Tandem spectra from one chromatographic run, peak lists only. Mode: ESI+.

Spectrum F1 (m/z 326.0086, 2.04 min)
       mz     Abund
-------------------
  120.056        81
  132.068       161
  137.082        91
  138.066       298
  146.047        70
  155.093        91
  155.129        63
  158.048        55
  174.044        62
  190.085        63
  201.077       153
  202.085       621
  203.089        63
  216.064       113
  224.967        55
  226.965        69
  228.064        76
  236.966        87
  238.964       101
  244.974        56
  245.091       324
  264.961       101
  266.958       101
  294.984        62
  306.982        53
  308.981        58
  324.010       924
  326.007      1000

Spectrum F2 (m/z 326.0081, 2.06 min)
       mz     Abund
-------------------
  120.056       103
  132.069       181
  136.051        60
  137.083       107
  138.066       310
  146.047        68
  155.093       119
  155.129        68
  174.043        64
  190.084        49
  201.077       159
  202.085       513
  203.088        82
  216.064       106
  224.966        65
  226.963        84
  228.064        63
  236.966        92
  238.963        75
  244.974        50
  245.090       305
  264.961        91
  266.958        89
  294.982        62
  306.983        57
  308.981        56
  324.009       785
  326.007      1000

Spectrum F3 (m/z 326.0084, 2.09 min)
       mz     Abund
-------------------
  110.072        65
  120.056       117
  132.068       178
  136.051        57
  137.082       116
  138.066       328
  146.048        57
  155.093       119
  158.048        61
  174.042        53
  200.069        70
  201.077       159
  202.085       593
  203.088        76
  216.064        89
  224.966        68
  226.964        63
  228.064        71
  236.966        81
  238.964        78
  245.091       301
  264.961        75
  266.959        84
  294.984        55
  306.982        66
  308.980        70
  324.009       852
  326.007      1000

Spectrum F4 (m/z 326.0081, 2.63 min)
       mz     Abund
-------------------
  110.072        59
  120.056       112
  132.068       162
  137.083        98
  138.067       355
  155.093       108
  155.129        85
  158.047        59
  201.077       168
  202.085       577
  203.088        67
  216.064        98
  224.966       135
  226.964       119
  228.063        73
  236.966        89
  238.964        90
  242.976        89
  244.975        93
  245.091       257
  252.961        88
  254.958        81
  264.960        77
  266.960        77
  294.983       176
  296.981       162
  324.009       943
  326.008      1000

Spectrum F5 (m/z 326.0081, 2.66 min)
       mz     Abund
-------------------
  120.055        96
  132.068       170
  137.083        80
  138.066       328
  146.048        68
  155.093        96
  155.129        66
  200.069        66
  201.077       122
  202.085       546
  203.087        70
  216.063        95
  224.966       134
  226.964       125
  228.063        69
  236.965        82
  238.963        74
  242.976        93
  244.974        79
  245.090       260
  252.961        85
  254.958        95
  264.960        90
  266.959        75
  294.982       202
  296.980       193
  324.009       904
  326.007      1000

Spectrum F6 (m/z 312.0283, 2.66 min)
       mz     Abund
-------------------
   80.050       137
  110.072       141
  122.071      1000
  123.075        67
  139.097        47
  172.063       239
  189.089        93
  250.981       145
  252.979       173
  310.030       385
  312.028       416

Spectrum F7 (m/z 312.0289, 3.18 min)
       mz     Abund
-------------------
   80.050       132
  110.071       147
  122.071      1000
  123.074        61
  139.098        52
  171.939        42
  310.030        71
  312.028        93

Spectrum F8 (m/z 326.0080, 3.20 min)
       mz     Abund
-------------------
  132.068       187
  138.066       129
  146.047        56
  155.093        47
  158.047        52
  174.042        52
  200.069        55
  201.076       153
  202.085       555
  203.088        75
  216.064        90
  224.966        73
  226.964        78
  228.064        57
  236.966        90
  238.964        90
  244.974        46
  245.091       278
  252.961        45
  254.959        46
  264.961        94
  266.959        93
  294.982        60
  296.980        56
  306.982        63
  308.981        65
  324.009       914
  326.007      1000

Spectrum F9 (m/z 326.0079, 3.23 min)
       mz     Abund
-------------------
  132.068       188
  138.066       151
  146.048        60
  155.093        51
  158.048        54
  174.042        52
  200.070        58
  201.077       167
  202.085       584
  203.089        80
  216.064        95
  224.966        75
  226.964        85
  228.064        59
  236.966        89
  238.964        99
  242.977        47
  245.091       282
  252.962        48
  254.959        51
  264.961        89
  266.959        90
  294.983        54
  296.981        60
  306.983        64
  308.981        65
  324.009       926
  326.007      1000

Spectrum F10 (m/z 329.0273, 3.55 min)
       mz     Abund
-------------------
  120.056       113
  132.068        83
  133.072        71
  137.082       106
  138.066       554
  139.069        76
  140.083       105
  155.093       150
  155.130        83
  156.077        47
  157.109       136
  171.940        56
  173.937        77
  183.088        93
  202.083       140
  203.088       253
  217.067        51
  226.965        58
  227.968        47
  238.965        50
  239.967        72
  246.094       173
  267.962        59
  297.982        49
  309.983        65
  310.013        58
  326.007       168
  327.010      1000

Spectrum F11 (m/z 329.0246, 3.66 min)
       mz     Abund
-------------------
   97.076        66
  110.071        45
  120.056       151
  132.068        66
  133.071        60
  137.083       156
  138.066       545
  139.070        62
  140.082       150
  155.093       189
  155.129        80
  157.109       148
  171.940        60
  173.937        68
  183.088        92
  201.075        45
  202.083       160
  203.088       258
  217.067        53
  227.967        54
  239.968        81
  245.090        42
  246.093       128
  267.961        85
  309.984        56
  310.012        68
  326.008       151
  327.010      1000

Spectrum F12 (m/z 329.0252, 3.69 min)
       mz     Abund
-------------------
   97.077        74
  110.072        55
  120.056       167
  132.068        66
  133.072        56
  137.083       112
  138.066       510
  139.070        64
  140.082       145
  155.093       187
  155.129        71
  157.109       168
  171.939        55
  173.937        60
  183.087       102
  202.082       150
  203.088       245
  217.067        49
  238.964        57
  239.967        70
  245.089        50
  246.094       155
  267.963        65
  297.983        45
  309.983        64
  310.013        60
  326.008       159
  327.010      1000

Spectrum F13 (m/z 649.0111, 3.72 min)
       mz     Abund
-------------------
  138.066        68
  202.084       154
  245.090       229
  306.983        59
  324.009       951
  325.012       130
  326.007      1000
  327.010       129
  328.024        55

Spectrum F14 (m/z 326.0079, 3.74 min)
       mz     Abund
-------------------
  132.068       182
  138.066       107
  146.047        64
  158.047        53
  174.042        54
  190.085        48
  200.069        53
  201.077       150
  202.085       579
  203.088        71
  216.064        86
  224.966        70
  226.964        76
  228.064        66
  236.965        87
  238.964        89
  244.974        40
  245.091       276
  252.961        45
  254.959        41
  264.960        85
  266.959        95
  294.982        51
  296.980        50
  306.983        63
  308.980        67
  324.009       950
  326.007      1000

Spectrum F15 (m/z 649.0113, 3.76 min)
       mz     Abund
-------------------
  138.066        81
  202.085       146
  245.091       207
  294.981        51
  306.983        58
  324.009      1000
  325.012       100
  326.007       856
  327.011       127
  328.022        63

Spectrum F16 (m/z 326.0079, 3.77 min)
       mz     Abund
-------------------
  132.068       181
  138.066       100
  146.047        58
  158.048        50
  174.043        51
  190.085        47
  200.069        51
  201.077       151
  202.085       568
  203.088        68
  216.064        94
  224.966        76
  226.964        78
  228.064        65
  236.966        87
  238.964        89
  242.976        40
  244.975        40
  245.091       278
  254.959        40
  264.961        91
  266.959        92
  294.982        47
  296.981        47
  306.983        65
  308.981        63
  324.009       919
  326.007      1000

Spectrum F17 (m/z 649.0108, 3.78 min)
       mz     Abund
-------------------
  138.067        72
  155.093        49
  202.085       161
  245.091       197
  294.983        54
  306.982        57
  308.980        67
  324.009      1000
  325.011       167
  326.007       975
  327.010       118
  328.024        57

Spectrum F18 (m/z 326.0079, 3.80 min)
       mz     Abund
-------------------
  132.068       186
  138.066       101
  146.047        66
  158.047        52
  174.042        58
  190.085        47
  200.069        59
  201.077       152
  202.085       572
  203.088        70
  216.064        95
  224.965        74
  226.964        78
  228.064        65
  236.966        88
  238.963        96
  244.975        42
  245.090       283
  252.961        41
  254.959        46
  264.961        89
  266.959        92
  294.983        53
  296.981        56
  306.983        66
  308.980        69
  324.009       917
  326.007      1000

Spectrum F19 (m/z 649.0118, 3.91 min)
       mz     Abund
-------------------
  138.066        68
  155.092        44
  202.086       145
  245.091       196
  294.983        45
  308.980        45
  324.009      1000
  325.013       127
  326.008       881
  327.011        98
  328.027        48

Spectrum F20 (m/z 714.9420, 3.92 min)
       mz     Abund
-------------------
  330.890       134
  332.888        60
  387.941       341
  388.944        53
  389.939      1000
  390.942       131
  391.937       429
  392.940        54

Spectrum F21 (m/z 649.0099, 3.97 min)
       mz     Abund
-------------------
  138.066        62
  202.085       139
  245.091       194
  294.983        51
  296.980        49
  306.982        67
  324.009       977
  325.013       159
  326.007      1000
  327.010       134
  328.025        47

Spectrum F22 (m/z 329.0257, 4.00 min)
       mz     Abund
-------------------
   97.077        60
  110.071        71
  120.056       193
  132.068        73
  133.071        57
  137.082       168
  138.066       567
  138.102        45
  139.069        80
  140.083       117
  155.093       187
  155.129       124
  157.109       126
  171.939        45
  173.938        76
  183.088        62
  202.083       161
  203.088       267
  217.068        47
  226.964        56
  239.967        61
  246.094       123
  267.962        83
  297.984        47
  309.984        59
  310.013        89
  326.007       140
  327.010      1000

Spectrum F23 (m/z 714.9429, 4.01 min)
       mz     Abund
-------------------
  328.893        51
  330.891        93
  332.889        57
  387.941       327
  388.945        62
  389.939      1000
  390.942       121
  391.937       440
  392.940        62

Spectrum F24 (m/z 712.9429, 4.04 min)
       mz     Abund
-------------------
  328.892        65
  330.890       127
  332.887        49
  387.940       635
  388.944        78
  389.939      1000
  390.941       149
  391.936       329

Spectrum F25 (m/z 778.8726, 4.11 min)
       mz     Abund
-------------------
  243.053        74
  330.891       100
  332.888        49
  387.940       445
  388.943        56
  389.938      1000
  390.941       120
  391.936       385
  451.020        79

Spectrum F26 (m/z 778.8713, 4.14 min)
       mz     Abund
-------------------
  243.055        47
  330.889        73
  387.940       427
  388.943        62
  389.939      1000
  390.941       126
  391.937       381
  392.938        46
  451.022        77

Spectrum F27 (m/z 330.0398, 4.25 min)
       mz     Abund
-------------------
   96.045        49
   97.076       111
  110.071       177
  112.087        63
  120.056       699
  121.058        46
  126.066        45
  137.082       535
  138.066      1000
  138.103        73
  139.069        72
  140.082       159
  155.093       271
  155.129       207
  157.108       209
  173.937        79
  183.087       138
  310.012       322
  311.014        46
  328.026       244
  330.038       221

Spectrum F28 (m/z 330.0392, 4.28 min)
       mz     Abund
-------------------
   96.045        65
   97.076        65
  110.072       148
  120.056       551
  121.058        43
  126.066        46
  137.082       417
  138.066      1000
  138.102        72
  139.069        68
  140.082       115
  155.093       338
  155.129       198
  157.108       124
  173.937        81
  183.087        83
  310.012       239
  311.013        45
  328.024       356
  328.057       196
  330.038       124

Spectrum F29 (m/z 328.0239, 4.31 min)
       mz     Abund
-------------------
   96.045        61
  110.072       110
  120.056       367
  126.066        48
  136.050        52
  136.087        58
  137.082       270
  138.066      1000
  138.103        55
  139.069        65
  153.077        53
  155.093       333
  155.129       158
  173.937        45
  308.014        74
  310.012        91
  326.020       161
  326.059        74
  328.023       211

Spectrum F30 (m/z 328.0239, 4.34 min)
       mz     Abund
-------------------
   68.050        47
   96.045        58
  110.072        93
  120.056       269
  126.067        53
  136.051        63
  136.087        73
  137.082       214
  138.066      1000
  138.103        69
  139.069        72
  153.077        61
  155.092       364
  155.129       225
  171.939        42
  181.072        57
  202.085        41
  308.014        55
  310.012        70
  326.021       193
  326.059        95
  328.022       220

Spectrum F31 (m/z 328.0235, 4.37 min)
       mz     Abund
-------------------
   68.050        46
   96.045        75
  110.072       118
  120.056       260
  126.066        51
  136.051       110
  136.087        85
  137.083       182
  138.066      1000
  138.103       120
  139.070        63
  153.077        90
  153.114        43
  155.093       390
  155.129       353
  171.940        42
  173.938        54
  181.072        48
  308.014        60
  310.012        64
  326.019       184
  326.060       147
  328.023       237

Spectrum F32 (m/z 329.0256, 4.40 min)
       mz     Abund
-------------------
   68.050        46
   96.045        68
  110.072        84
  120.056       117
  126.067        53
  137.083        87
  138.066      1000
  138.103       168
  139.069       117
  155.093       387
  155.129       428
  156.095        46
  156.132        79
  173.938        87
  181.072        57
  310.013        46
  326.994        83
  327.027        57
  327.062        54
  329.026        64

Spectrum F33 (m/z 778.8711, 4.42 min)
       mz     Abund
-------------------
  330.890        80
  387.940       399
  388.942        64
  389.938      1000
  390.941       121
  391.936       392
  392.939        43

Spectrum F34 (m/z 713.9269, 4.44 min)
       mz     Abund
-------------------
  328.892        67
  330.890       108
  387.940       566
  388.944        66
  389.938      1000
  390.941        95
  391.936       281

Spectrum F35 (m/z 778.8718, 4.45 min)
       mz     Abund
-------------------
  330.890        80
  387.940       417
  388.943        66
  389.938      1000
  390.941       120
  391.936       398
  392.939        46

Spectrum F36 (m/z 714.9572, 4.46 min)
       mz     Abund
-------------------
  328.892        55
  330.890       114
  332.888        40
  387.940       492
  388.943        71
  389.938      1000
  390.942       117
  391.936       363

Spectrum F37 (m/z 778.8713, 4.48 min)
       mz     Abund
-------------------
  330.889        81
  387.940       407
  388.942        61
  389.938      1000
  390.940       130
  391.936       388
  392.938        40

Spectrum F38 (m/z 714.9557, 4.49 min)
       mz     Abund
-------------------
  328.893        65
  330.890       121
  387.940       468
  388.943        63
  389.938      1000
  390.941       124
  391.936       395
  392.938        41

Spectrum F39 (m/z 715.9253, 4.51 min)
       mz     Abund
-------------------
  330.890       118
  332.888        47
  387.940       332
  388.943        65
  389.938      1000
  390.941       123
  391.936       453
  392.938        48

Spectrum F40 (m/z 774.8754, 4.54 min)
       mz     Abund
-------------------
  328.893        79
  330.891        79
  387.940       975
  388.943       100
  389.939      1000
  390.941        93
  391.937       182

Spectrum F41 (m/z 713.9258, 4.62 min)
       mz     Abund
-------------------
  328.891        59
  330.890       107
  387.940       544
  388.943        70
  389.938      1000
  390.941       117
  391.936       311

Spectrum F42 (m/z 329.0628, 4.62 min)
       mz     Abund
-------------------
  110.071        88
  124.087        43
  132.068        89
  136.086        42
  137.090        42
  138.066       299
  138.103       374
  139.105        50
  155.093       119
  155.129      1000
  156.132       169
  173.937        41
  203.068       153
  226.964        43
  238.963        43
  246.075        69
  283.985        53
  326.991       307
  327.062       114
  329.062       105

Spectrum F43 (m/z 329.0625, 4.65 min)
       mz     Abund
-------------------
  110.071       108
  132.068       120
  136.050        42
  136.087        68
  137.089        54
  138.066       237
  138.102       418
  139.105        51
  155.093       114
  155.129      1000
  156.132       146
  158.048        44
  173.937        56
  181.109        52
  203.069       182
  226.964        46
  238.965        49
  246.074        64
  283.985        58
  326.991       313
  327.063       121
  329.063       120

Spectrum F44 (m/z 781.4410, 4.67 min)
       mz     Abund
-------------------
  330.890        81
  332.888        47
  387.940       190
  388.943        53
  389.938      1000
  390.941       153
  391.936       619
  392.940        89
  717.441       139
  718.443        52
  781.439       280

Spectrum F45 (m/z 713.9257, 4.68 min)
       mz     Abund
-------------------
  328.892        63
  330.890        96
  387.940       509
  388.943        60
  389.938      1000
  390.941       106
  391.936       282

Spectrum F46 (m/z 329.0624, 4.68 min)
       mz     Abund
-------------------
  110.072        98
  132.068       135
  136.088        66
  137.090        64
  138.066       163
  138.103       332
  139.050        40
  139.106        62
  155.093        59
  155.129      1000
  156.076        46
  156.132       152
  158.047        43
  173.936        65
  203.069       210
  226.964        51
  238.965        47
  246.075        75
  283.985        58
  326.991       429
  327.062       107
  329.062       116

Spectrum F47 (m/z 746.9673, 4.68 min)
       mz     Abund
-------------------
  168.077        57
  187.108       159
  245.071       108
  328.892        57
  330.889       102
  332.889        51
  358.039       541
  359.042        72
  360.038       411
  387.940       407
  388.942        69
  389.938      1000
  390.940        99
  391.936       381
  433.031        69
  435.026       156

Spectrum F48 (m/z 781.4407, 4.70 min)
       mz     Abund
-------------------
  330.890        94
  332.887        78
  387.940       198
  388.943        53
  389.938      1000
  390.941       165
  391.936       716
  392.939        93
  717.441       187
  718.443        80
  781.438       468

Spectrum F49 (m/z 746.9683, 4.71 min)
       mz     Abund
-------------------
  187.108       187
  245.070       165
  330.891        87
  332.888        55
  358.039       639
  359.040        79
  360.038       547
  361.040        76
  387.940       459
  388.941        91
  389.938      1000
  390.941        94
  391.936       362
  403.919        64
  433.028        89
  435.028       192

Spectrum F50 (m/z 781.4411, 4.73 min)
       mz     Abund
-------------------
  330.890        82
  332.888        53
  387.940       206
  388.942        42
  389.939      1000
  390.941       151
  391.936       613
  392.938        74
  717.440       342
  718.442       130
  781.439       638

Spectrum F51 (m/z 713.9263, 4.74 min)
       mz     Abund
-------------------
  328.892        51
  330.890       100
  387.940       528
  388.944        73
  389.938      1000
  390.942       109
  391.936       275

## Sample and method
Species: Axinella (sponge)
Extract: dichloromethane-methanol (1:1)
Material: frozen sponge tissue
Method: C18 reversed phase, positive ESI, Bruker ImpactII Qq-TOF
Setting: Solomon Islands
Project: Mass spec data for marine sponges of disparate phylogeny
